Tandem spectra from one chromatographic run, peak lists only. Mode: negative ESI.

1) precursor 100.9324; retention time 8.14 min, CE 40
up to 8%:
86.000; 83.929; 57.033
over 33%:
100.932

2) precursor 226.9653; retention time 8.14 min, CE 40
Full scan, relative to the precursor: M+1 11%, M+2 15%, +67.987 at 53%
up to 8%:
70.998; 142.992; 162.998; 178.991; 159.007
8 to 33%:
102.987; 114.987; 86.992
over 33%:
158.978; 130.982

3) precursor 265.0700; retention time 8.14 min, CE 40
over 33%:
96.959

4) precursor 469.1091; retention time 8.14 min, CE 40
up to 8%:
219.004; 390.879; 101.951; 254.723
8 to 33%:
112.984; 333.136; 264.991
over 33%:
265.147; 219.029; 96.959

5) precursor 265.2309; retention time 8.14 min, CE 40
over 33%:
96.959

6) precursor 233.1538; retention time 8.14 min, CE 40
up to 8%:
62.029; 121.056; 57.048
8 to 33%:
164.926; 136.931; 116.995; 224.846; 219.191; 204.989
over 33%:
233.154

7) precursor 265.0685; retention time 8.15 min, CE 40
over 33%:
96.959

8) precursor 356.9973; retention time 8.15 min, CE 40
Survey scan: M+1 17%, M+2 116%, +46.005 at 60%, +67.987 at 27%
8 to 33%:
316.985; 336.992
over 33%:
218.234

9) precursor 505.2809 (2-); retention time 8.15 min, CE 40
8 to 33%:
152.995; 164.926; 78.958; 505.288; 174.955; 953.806; 340.979
over 33%:
219.062; 267.233; 253.216

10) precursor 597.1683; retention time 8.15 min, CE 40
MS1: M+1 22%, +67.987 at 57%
8 to 33%:
393.206; 218.787; 461.195; 112.984; 78.958; 187.799
over 33%:
225.185; 218.814

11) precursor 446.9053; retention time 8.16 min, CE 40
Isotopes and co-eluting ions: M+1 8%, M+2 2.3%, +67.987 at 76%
up to 8%:
310.931; 152.995; 310.970; 377.724; 383.816
over 33%:
174.955; 146.960; 242.944

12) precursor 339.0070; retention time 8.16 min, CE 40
8 to 33%:
219.751; 290.986; 250.993; 278.985; 271.229; 224.877; 96.959
over 33%:
171.102; 298.993; 224.852

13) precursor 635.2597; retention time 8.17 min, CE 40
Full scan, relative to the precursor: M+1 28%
up to 8%:
158.977; 227.032; 92.033; 133.010; 518.332
8 to 33%:
635.262; 407.220
over 33%:
78.958; 152.995; 171.005

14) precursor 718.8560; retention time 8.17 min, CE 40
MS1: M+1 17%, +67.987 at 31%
8 to 33%:
378.919; 242.943; 310.931; 221.856; 300.320; 248.859; 200.998
over 33%:
174.955; 221.833; 146.960

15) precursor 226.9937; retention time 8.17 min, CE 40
8 to 33%:
114.987; 102.988; 86.993; 220.847; 220.820; 70.998; 226.994; 142.992
over 33%:
158.977; 130.982

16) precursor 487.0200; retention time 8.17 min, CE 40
8 to 33%:
86.745; 61.458; 123.069; 298.774; 180.258; 162.690; 104.238; 172.627; 197.726
over 33%:
218.713

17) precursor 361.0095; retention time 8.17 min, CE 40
over 33%:
300.991; 224.863; 224.841; 340.986; 221.153; 280.984

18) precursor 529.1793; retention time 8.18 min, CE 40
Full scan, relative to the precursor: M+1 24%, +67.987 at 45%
up to 8%:
112.984; 78.958; 504.179; 239.954; 430.024; 164.070
8 to 33%:
461.192
over 33%:
225.186; 217.936; 393.206

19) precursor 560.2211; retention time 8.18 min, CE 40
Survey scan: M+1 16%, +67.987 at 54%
up to 8%:
227.225; 152.995; 514.918; 439.283; 112.985; 148.897
8 to 33%:
492.233; 78.958
over 33%:
227.201; 424.246

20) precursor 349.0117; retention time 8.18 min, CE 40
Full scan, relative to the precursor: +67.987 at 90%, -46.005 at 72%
8 to 33%:
246.201; 177.129; 91.983
over 33%:
328.985; 161.001; 265.150; 240.989; 298.991; 289.282; 80.998

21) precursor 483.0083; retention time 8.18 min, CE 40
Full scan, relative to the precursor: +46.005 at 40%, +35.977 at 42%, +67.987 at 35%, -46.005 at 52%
8 to 33%:
78.958; 483.004; 228.203; 277.822; 415.124; 254.222
over 33%:
218.874; 152.995; 227.201

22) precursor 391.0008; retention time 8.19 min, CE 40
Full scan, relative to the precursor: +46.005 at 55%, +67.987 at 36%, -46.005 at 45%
8 to 33%:
266.985
over 33%:
218.835; 218.809

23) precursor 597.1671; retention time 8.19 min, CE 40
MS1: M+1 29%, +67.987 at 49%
up to 8%:
395.095; 152.994
8 to 33%:
461.195; 112.984
over 33%:
225.185; 393.206

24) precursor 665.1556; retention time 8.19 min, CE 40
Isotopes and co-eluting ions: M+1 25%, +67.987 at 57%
8 to 33%:
112.984; 308.025; 299.728
over 33%:
219.099; 225.185; 461.194

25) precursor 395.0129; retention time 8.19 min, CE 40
up to 8%:
78.958
8 to 33%:
227.191
over 33%:
226.189; 225.186

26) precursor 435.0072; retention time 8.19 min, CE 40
up to 8%:
267.201; 167.011; 78.958
8 to 33%:
239.201
over 33%:
267.233

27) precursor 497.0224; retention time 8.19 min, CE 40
8 to 33%:
78.958; 491.929; 137.146
over 33%:
59.013; 152.995; 269.212

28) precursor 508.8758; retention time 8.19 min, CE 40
8 to 33%:
196.037; 63.051
over 33%:
78.958; 174.955; 304.915; 218.211; 218.172; 227.200; 146.961; 224.856

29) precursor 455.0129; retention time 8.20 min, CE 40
8 to 33%:
330.986; 379.859
over 33%:
226.190; 152.995; 290.986; 227.200; 299.167; 149.062

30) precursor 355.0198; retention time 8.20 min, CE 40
over 33%:
187.096; 210.997; 125.096; 314.983; 266.984; 135.155; 132.126

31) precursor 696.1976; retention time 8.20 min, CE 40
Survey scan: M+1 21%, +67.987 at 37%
up to 8%:
386.053
8 to 33%:
112.984; 78.958
over 33%:
227.201; 492.234; 424.245

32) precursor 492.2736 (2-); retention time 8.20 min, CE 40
over 33%:
227.201; 424.247

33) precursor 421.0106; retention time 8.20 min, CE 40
up to 8%:
410.124; 295.014
8 to 33%:
148.956; 225.187; 284.931; 400.999; 120.961
over 33%:
253.217; 152.995; 78.958

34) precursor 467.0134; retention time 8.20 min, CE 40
over 33%:
263.176; 329.075; 264.802; 269.210; 78.958; 188.173

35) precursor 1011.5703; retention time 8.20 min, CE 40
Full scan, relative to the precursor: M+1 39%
8 to 33%:
267.233; 1011.580; 253.217; 546.290; 224.846; 560.297; 791.064; 102.963
over 33%:
152.995; 78.958

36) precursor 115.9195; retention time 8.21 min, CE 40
up to 8%:
100.925
8 to 33%:
99.925
over 33%:
115.920

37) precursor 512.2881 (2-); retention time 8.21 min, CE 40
up to 8%:
196.039; 695.542; 730.989
8 to 33%:
152.995; 78.958; 757.343; 253.218; 303.448
over 33%:
267.232; 512.289

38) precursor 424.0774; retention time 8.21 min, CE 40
over 33%:
227.202

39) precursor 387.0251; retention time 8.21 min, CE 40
8 to 33%:
112.984; 243.006; 121.928
over 33%:
218.225

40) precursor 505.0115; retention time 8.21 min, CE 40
over 33%:
218.235; 267.232; 78.958; 253.218; 218.199; 152.995; 269.213; 239.200; 174.955; 191.828

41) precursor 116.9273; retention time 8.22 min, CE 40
up to 8%:
100.925
8 to 33%:
99.925
over 33%:
116.928

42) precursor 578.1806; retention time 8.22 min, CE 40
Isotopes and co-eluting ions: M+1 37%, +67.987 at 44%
up to 8%:
290.938; 409.359; 302.748; 64.911
8 to 33%:
100.932; 102.956; 152.994; 279.970
over 33%:
115.920; 130.943

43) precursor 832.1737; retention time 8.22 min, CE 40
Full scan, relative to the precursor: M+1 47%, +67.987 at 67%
8 to 33%:
492.237; 248.960; 424.249; 180.971; 560.224; 93.063; 196.825
over 33%:
227.201; 112.985

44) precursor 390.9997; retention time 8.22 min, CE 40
8 to 33%:
350.985; 77.882
over 33%:
219.196; 390.994; 219.223; 266.987

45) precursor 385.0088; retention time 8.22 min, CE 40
up to 8%:
219.198
8 to 33%:
248.960; 180.972
over 33%:
112.984

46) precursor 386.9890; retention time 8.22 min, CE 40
8 to 33%:
215.989; 351.218; 254.985; 243.006; 69.083
over 33%:
386.993; 112.984

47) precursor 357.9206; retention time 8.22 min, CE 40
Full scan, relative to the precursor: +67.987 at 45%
8 to 33%:
107.907; 184.506; 75.982; 199.539; 88.680
over 33%:
218.730

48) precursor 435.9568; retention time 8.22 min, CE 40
up to 8%:
311.975; 224.855; 167.010; 267.265; 110.984
8 to 33%:
78.958; 268.237; 269.214
over 33%:
267.233; 239.201

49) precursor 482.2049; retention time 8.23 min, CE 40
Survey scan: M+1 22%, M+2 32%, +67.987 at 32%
up to 8%:
218.828; 227.175; 218.806; 218.848
8 to 33%:
424.247; 78.958; 482.208; 381.203
over 33%:
227.201; 152.995

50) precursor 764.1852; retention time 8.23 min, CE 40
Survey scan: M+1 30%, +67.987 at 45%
up to 8%:
180.972; 560.219; 493.238; 78.958; 248.960
8 to 33%:
424.245
over 33%:
227.201; 112.984; 218.166; 492.234

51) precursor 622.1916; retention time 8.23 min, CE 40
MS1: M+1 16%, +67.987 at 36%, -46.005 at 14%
8 to 33%:
347.129; 174.955; 146.960; 576.190; 298.001
over 33%:
508.199; 78.958; 220.144; 196.037; 164.926

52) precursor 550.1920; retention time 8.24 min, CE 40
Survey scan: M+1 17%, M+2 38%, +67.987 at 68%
8 to 33%:
218.816; 424.247; 217.964; 218.840; 102.956; 218.003; 78.958; 218.796
over 33%:
227.201; 482.205

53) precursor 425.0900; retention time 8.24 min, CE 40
up to 8%:
78.958; 214.048
over 33%:
227.202; 228.205

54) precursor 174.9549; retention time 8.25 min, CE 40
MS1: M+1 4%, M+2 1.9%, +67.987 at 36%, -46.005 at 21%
up to 8%:
160.976
8 to 33%:
174.955
over 33%:
146.960; 118.965

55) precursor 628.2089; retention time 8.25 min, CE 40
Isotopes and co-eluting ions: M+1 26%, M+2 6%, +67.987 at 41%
up to 8%:
78.958; 228.204
8 to 33%:
492.234; 112.984
over 33%:
227.201; 424.247

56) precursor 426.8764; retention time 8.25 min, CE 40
up to 8%:
78.958; 230.210
over 33%:
229.207; 227.201; 228.205

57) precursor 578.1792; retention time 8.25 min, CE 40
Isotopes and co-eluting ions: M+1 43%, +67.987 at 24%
up to 8%:
152.995; 78.958; 279.967; 217.905; 227.202
8 to 33%:
100.932; 217.830; 217.870
over 33%:
115.919; 130.943

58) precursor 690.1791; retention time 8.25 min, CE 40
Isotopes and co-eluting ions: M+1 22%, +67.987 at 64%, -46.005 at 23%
over 33%:
218.811; 218.833; 576.188; 78.958; 196.037; 227.201; 174.956; 508.200; 372.924; 146.960

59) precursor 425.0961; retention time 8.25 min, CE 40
up to 8%:
78.958; 214.048
over 33%:
227.201; 228.205

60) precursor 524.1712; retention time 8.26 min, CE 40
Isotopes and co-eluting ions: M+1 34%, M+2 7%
8 to 33%:
196.894; 179.891; 141.959; 178.883; 488.153; 115.919
over 33%:
524.172; 78.958; 152.995; 227.201

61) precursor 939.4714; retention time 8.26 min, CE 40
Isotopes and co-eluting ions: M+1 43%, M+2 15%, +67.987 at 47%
up to 8%:
871.486; 492.234; 78.958; 217.954; 228.205
over 33%:
227.201; 424.247

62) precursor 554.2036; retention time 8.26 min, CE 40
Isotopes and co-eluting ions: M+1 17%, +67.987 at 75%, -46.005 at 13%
8 to 33%:
267.233; 279.991; 136.931; 227.201
over 33%:
78.958; 508.199; 298.001; 196.037; 164.926; 347.130

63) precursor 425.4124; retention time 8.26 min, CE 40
up to 8%:
78.958
over 33%:
228.205; 227.201

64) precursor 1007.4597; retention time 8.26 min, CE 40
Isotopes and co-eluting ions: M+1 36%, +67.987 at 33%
up to 8%:
871.480; 78.958; 228.204
8 to 33%:
492.233
over 33%:
227.201; 424.246

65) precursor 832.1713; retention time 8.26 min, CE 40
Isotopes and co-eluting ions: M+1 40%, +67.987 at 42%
8 to 33%:
492.233; 218.832; 218.811; 248.961; 424.250; 218.852; 180.972; 560.222
over 33%:
227.201; 112.984

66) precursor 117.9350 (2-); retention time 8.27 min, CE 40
up to 8%:
218.858; 223.692; 218.796; 140.980
8 to 33%:
218.816; 218.836
over 33%:
100.925; 99.924; 101.923

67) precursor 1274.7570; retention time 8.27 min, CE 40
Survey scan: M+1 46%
up to 8%:
775.426; 228.204; 149.178; 146.047; 146.151
8 to 33%:
217.934
over 33%:
227.201; 424.247; 217.907

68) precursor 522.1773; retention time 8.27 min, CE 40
8 to 33%:
282.031; 249.964; 152.852; 296.144
over 33%:
227.201; 522.178; 78.958; 152.995; 112.985; 424.248

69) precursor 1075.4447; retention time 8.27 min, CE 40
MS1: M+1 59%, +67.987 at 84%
up to 8%:
112.985; 78.958; 228.205
8 to 33%:
424.246; 492.234; 871.488
over 33%:
227.201

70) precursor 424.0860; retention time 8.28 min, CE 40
up to 8%:
78.958
over 33%:
227.202

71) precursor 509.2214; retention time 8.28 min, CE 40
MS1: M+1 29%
up to 8%:
304.913; 469.014; 228.203; 84.075
8 to 33%:
424.249; 196.037; 174.955
over 33%:
227.201; 78.958; 61.987

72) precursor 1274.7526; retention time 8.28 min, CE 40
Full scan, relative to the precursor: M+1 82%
up to 8%:
190.236; 187.210
8 to 33%:
696.235; 1068.421; 517.954
over 33%:
227.201; 424.247

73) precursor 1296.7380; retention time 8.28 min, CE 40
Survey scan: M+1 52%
up to 8%:
227.175; 95.003; 154.981
8 to 33%:
424.245
over 33%:
227.201; 218.188; 871.482

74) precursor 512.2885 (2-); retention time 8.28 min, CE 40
8 to 33%:
78.958; 218.170; 218.207; 253.215; 757.340; 224.844; 227.202
over 33%:
267.233; 152.995; 512.289

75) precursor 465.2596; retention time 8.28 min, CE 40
8 to 33%:
218.746; 300.992; 157.928; 193.067
over 33%:
218.824; 297.244; 218.845; 268.237; 218.804; 227.200

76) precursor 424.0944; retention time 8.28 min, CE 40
over 33%:
227.201

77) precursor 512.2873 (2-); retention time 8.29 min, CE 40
8 to 33%:
218.830; 218.188; 218.807; 78.958; 757.344; 227.199; 218.852
over 33%:
267.233; 152.995; 512.288

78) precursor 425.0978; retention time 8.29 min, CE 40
up to 8%:
78.958
over 33%:
227.202; 228.205

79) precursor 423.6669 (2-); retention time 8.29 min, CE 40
over 33%:
227.201

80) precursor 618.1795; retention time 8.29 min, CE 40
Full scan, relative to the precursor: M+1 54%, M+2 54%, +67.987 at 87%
8 to 33%:
102.956; 424.247; 383.061; 375.434; 454.315; 78.958
over 33%:
227.201; 482.208

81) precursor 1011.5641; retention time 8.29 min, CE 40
8 to 33%:
586.305; 224.862; 267.233; 424.246
over 33%:
152.995; 78.958; 253.216; 1011.574; 227.202; 116.928

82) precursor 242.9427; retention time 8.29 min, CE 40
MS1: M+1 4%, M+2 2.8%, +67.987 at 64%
up to 8%:
160.976
8 to 33%:
118.965
over 33%:
174.955; 146.960; 59.013

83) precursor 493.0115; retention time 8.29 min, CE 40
up to 8%:
78.958
8 to 33%:
228.204; 425.250
over 33%:
227.202; 424.247

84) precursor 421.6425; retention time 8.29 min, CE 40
up to 8%:
254.221; 63.934; 110.984
8 to 33%:
253.245
over 33%:
253.217; 152.995; 225.186; 78.958

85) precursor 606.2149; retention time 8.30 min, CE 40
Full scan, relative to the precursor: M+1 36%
8 to 33%:
55.925; 271.002; 58.019
over 33%:
492.222; 78.958; 196.037; 152.994; 379.329

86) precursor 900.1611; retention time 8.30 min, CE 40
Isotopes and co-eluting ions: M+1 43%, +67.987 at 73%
8 to 33%:
492.233; 424.247; 248.960; 517.189; 477.423; 724.635; 407.654; 458.306
over 33%:
227.201; 112.985

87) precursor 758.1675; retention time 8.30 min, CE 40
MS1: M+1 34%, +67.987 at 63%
over 33%:
576.190; 78.958; 174.955; 196.036; 455.688; 325.996; 164.927; 604.870; 279.235; 705.881

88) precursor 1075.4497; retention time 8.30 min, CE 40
up to 8%:
152.995; 285.166
8 to 33%:
424.246; 492.237; 218.832; 218.812; 871.482; 218.853; 78.958
over 33%:
227.201

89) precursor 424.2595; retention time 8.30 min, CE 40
up to 8%:
228.205; 78.958
over 33%:
227.201

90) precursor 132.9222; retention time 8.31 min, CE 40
up to 8%:
117.917; 100.932
8 to 33%:
132.922; 116.919
over 33%:
115.920

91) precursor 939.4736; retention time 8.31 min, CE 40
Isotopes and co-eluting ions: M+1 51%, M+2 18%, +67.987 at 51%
up to 8%:
492.234; 228.206; 629.252; 193.812
8 to 33%:
871.491
over 33%:
227.201; 424.246

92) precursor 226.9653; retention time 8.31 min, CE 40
up to 8%:
178.992; 86.992; 92.995; 70.997
8 to 33%:
102.987; 114.987; 142.991; 162.998
over 33%:
158.977; 130.982

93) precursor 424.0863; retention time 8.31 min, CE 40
up to 8%:
78.958
over 33%:
227.201

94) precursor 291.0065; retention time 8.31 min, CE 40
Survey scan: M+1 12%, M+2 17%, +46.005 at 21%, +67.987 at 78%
8 to 33%:
73.963; 74.943
over 33%:
166.991; 186.998; 207.005; 270.978; 250.995; 112.984; 228.221; 280.935

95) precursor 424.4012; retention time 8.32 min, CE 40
up to 8%:
228.205
over 33%:
227.201

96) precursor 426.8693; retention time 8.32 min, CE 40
up to 8%:
78.958; 230.210; 112.984
8 to 33%:
218.849
over 33%:
229.207; 227.201; 228.204

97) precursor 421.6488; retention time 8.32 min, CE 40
up to 8%:
411.935; 110.983; 148.955; 340.984; 352.977
8 to 33%:
254.220
over 33%:
253.217; 152.995; 225.185; 78.958

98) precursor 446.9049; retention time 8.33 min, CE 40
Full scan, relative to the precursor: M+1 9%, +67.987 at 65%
up to 8%:
219.143; 310.930; 118.965
8 to 33%:
219.119
over 33%:
174.955; 146.960; 242.943

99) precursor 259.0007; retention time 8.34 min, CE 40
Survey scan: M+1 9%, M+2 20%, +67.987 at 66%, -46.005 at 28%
8 to 33%:
102.947; 146.937; 238.993; 192.989; 218.986
over 33%:
218.026; 217.999; 174.998; 259.002; 154.991

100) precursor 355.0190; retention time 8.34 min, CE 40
over 33%:
231.005; 224.843; 314.990; 334.991; 224.865; 210.999; 116.019; 96.985

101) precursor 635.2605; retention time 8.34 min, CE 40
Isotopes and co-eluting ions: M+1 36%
up to 8%:
615.849; 226.963
8 to 33%:
220.915; 635.260; 407.223; 96.968; 158.978
over 33%:
78.958; 152.995; 171.005

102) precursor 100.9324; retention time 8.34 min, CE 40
up to 8%:
86.000; 83.930; 94.905; 80.109
over 33%:
100.932

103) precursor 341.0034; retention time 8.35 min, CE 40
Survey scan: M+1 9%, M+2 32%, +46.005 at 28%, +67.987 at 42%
8 to 33%:
143.988
over 33%:
216.990; 300.990; 236.996; 320.995; 169.008; 280.986; 233.000; 319.828; 84.946

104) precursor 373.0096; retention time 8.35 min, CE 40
8 to 33%:
352.987; 61.030; 280.053; 200.005
over 33%:
221.849; 174.955; 248.996; 304.914; 146.960; 332.998

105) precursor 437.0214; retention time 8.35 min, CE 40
up to 8%:
196.035
8 to 33%:
78.958; 239.201; 167.010; 110.984; 240.205; 185.021
over 33%:
269.212; 59.013

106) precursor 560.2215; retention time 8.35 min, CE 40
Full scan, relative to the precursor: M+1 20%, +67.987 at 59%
up to 8%:
152.994; 196.037; 267.233; 228.204; 195.783
8 to 33%:
492.233; 78.958
over 33%:
227.201; 424.247; 218.092

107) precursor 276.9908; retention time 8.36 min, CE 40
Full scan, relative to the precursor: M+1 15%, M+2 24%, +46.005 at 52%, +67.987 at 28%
8 to 33%:
236.995; 216.990; 188.996; 192.970; 82.953
over 33%:
276.987; 192.988; 256.984; 209.004; 228.989

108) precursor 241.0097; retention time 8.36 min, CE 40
8 to 33%:
157.007; 200.996; 241.012; 177.954; 126.043
over 33%:
104.953; 220.983; 110.974; 154.991

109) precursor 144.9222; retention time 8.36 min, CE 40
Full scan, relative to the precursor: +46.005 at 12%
up to 8%:
116.920; 89.008; 115.090
8 to 33%:
100.932
over 33%:
115.919

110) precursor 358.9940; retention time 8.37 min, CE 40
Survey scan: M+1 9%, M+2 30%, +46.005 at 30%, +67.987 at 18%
8 to 33%:
245.869; 88.892; 78.979
over 33%:
220.170; 358.996; 220.196; 254.986; 338.992

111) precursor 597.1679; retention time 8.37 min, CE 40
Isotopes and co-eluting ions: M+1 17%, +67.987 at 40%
8 to 33%:
219.127; 461.192; 78.958; 167.010; 358.805; 136.848; 209.170
over 33%:
225.185; 219.152; 393.205

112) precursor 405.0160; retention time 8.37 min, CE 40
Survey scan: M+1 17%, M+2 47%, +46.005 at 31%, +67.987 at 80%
over 33%:
218.980; 240.988; 324.994; 224.848; 281.003; 200.881; 344.997; 206.105; 219.033; 309.092

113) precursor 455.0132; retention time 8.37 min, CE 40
8 to 33%:
112.984; 226.188
over 33%:
227.201; 219.074; 219.048

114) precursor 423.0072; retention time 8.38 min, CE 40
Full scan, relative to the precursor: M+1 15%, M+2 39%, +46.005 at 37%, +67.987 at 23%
up to 8%:
225.185; 196.038; 219.037; 219.010
8 to 33%:
78.958
over 33%:
227.201

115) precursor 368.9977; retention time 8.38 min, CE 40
8 to 33%:
164.927; 136.931; 348.997; 232.917; 216.989; 328.984
over 33%:
218.034

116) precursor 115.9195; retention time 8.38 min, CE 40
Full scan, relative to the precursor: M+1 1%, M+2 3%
up to 8%:
100.925
8 to 33%:
99.925
over 33%:
115.920

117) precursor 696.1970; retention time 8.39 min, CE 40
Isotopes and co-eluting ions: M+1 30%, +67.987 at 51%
8 to 33%:
219.265; 130.942; 499.091; 196.038; 217.776
over 33%:
227.201; 219.239; 424.246; 112.984; 492.236

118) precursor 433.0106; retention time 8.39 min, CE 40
over 33%:
185.078; 413.001; 392.984; 336.732

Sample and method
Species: Edwardsiella tarda
MS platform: Agilent 6470A
Preparation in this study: Cells grown in M9 with or without Arg for 5 h, quenched in cold methanol, extracted with methanol, dried, redissolved in 80% methanol; Vanquish UHPLC with C18 column, Orbitrap MS, Compound Discoverer.
Run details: material: Bacterial cells; treatment: exogenous L-arginine; time: 5 h; strain: ATCC 15947; medium: M9 minimal medium
Dataset: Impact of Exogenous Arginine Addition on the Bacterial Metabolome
